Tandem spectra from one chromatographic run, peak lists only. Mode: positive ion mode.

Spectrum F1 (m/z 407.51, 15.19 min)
398.1447 100
389.2359 16
263.1828 12

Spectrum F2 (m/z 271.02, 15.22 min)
243.0562 100
234.8680 64
250.1659 49
234.0191 49
238.9710 35
262.1180 35
251.0698 32
241.1967 30
211.2399 28
236.2356 21
254.1698 21
95.0080 20
253.0740 20
198.8118 19
233.0134 18
209.1768 18
216.8427 17
175.1354 17

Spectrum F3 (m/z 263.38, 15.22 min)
182.1302 100
147.0345 83
158.9015 37
254.1471 36
148.8407 27
130.9088 26
190.8890 25
235.2093 25
190.1392 23
233.0902 17
135.0027 17
215.2613 16
95.1172 16
251.2000 16
173.0941 15
108.9917 15
133.0574 14
121.1344 13

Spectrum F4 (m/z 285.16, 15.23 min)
267.0872 100
270.9404 98
223.1826 56
270.0817 38
88.1005 28
253.0151 22
229.0285 13
249.1548 12
257.2464 8
225.2337 8
235.2156 7
240.1576 7
102.0728 7
112.0952 6
135.0927 6
204.7601 5
249.9680 5
263.7650 4

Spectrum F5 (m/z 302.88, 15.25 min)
285.1792 100
130.0019 80
172.1448 76
208.9859 52
284.3208 41
245.1055 34
267.0775 30
271.1656 29
285.9425 20
257.3078 20
294.2946 17
213.2443 14
127.0749 13
301.2429 11
207.2145 11
178.9135 10
180.8160 9
210.2607 9

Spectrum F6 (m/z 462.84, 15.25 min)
330.3008 100
447.1986 73
445.0903 66
448.3077 65
453.9386 51
364.1553 38
397.3214 38
405.7860 35
418.3860 34
446.1466 33
309.3180 30
389.3811 29
449.3101 27
365.3907 27
435.2308 26
440.4023 25
403.9847 23
391.1415 21

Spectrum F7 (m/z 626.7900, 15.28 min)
567.1803 100
594.1653 57
608.2368 54
492.0408 34
595.3738 34
598.9580 28
528.7020 28
583.4825 25
579.5914 25
484.4099 24
555.3697 23
609.6740 22
271.1997 20
512.3166 19
318.2554 19
609.0709 18
561.6107 14
432.3131 13

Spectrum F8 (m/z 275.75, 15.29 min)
133.0016 100
105.9554 52
159.0982 48
161.2022 43
145.1767 40
187.2178 39
173.1663 38
233.2845 33
239.3001 32
149.1500 32
200.2206 31
247.2220 28
148.1587 28
150.9975 27
220.1279 24
157.1896 22
147.1725 21
234.2442 19

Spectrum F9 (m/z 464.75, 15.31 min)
260.1433 100
450.2503 90
436.2638 52
421.2307 52
437.4055 49
309.2000 42
419.0111 39
259.0467 33
438.1941 28
384.3812 28
447.3375 22
448.0011 20
446.4151 17
357.4324 17
393.1595 16
261.0302 16
237.2063 16
407.6929 12

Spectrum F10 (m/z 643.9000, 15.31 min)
625.4561 100
612.4797 36
525.6240 23
508.4026 22
492.3537 22
584.2188 21
581.4825 21
401.2107 20
593.1432 19
585.2511 17
417.4805 16
626.4302 16
527.6507 15
476.2172 14
611.5521 14
624.3203 13
478.9519 13
514.3207 13

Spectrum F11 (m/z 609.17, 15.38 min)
285.1809 100
429.2359 62
411.1240 15
447.2199 13
357.1455 4
591.1813 4
446.5374 3
201.0290 3
355.2339 2
183.1027 2

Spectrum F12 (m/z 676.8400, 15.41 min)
645.3208 100
617.8395 56
644.2416 55
659.9565 44
658.4709 37
601.3990 35
632.3470 35
585.1193 27
662.0654 25
613.3146 24
630.2869 23
571.5717 23
444.8865 21
217.2669 19
604.9550 18
531.3737 18
544.4858 17
654.0005 17

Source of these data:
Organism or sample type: Okeania erythroflocculosa
MS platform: LTQ Advantage Max spectrometer
Method: LTQ Advantage Max
Project: Cyanobacteria, Okeania erythroflocculosa
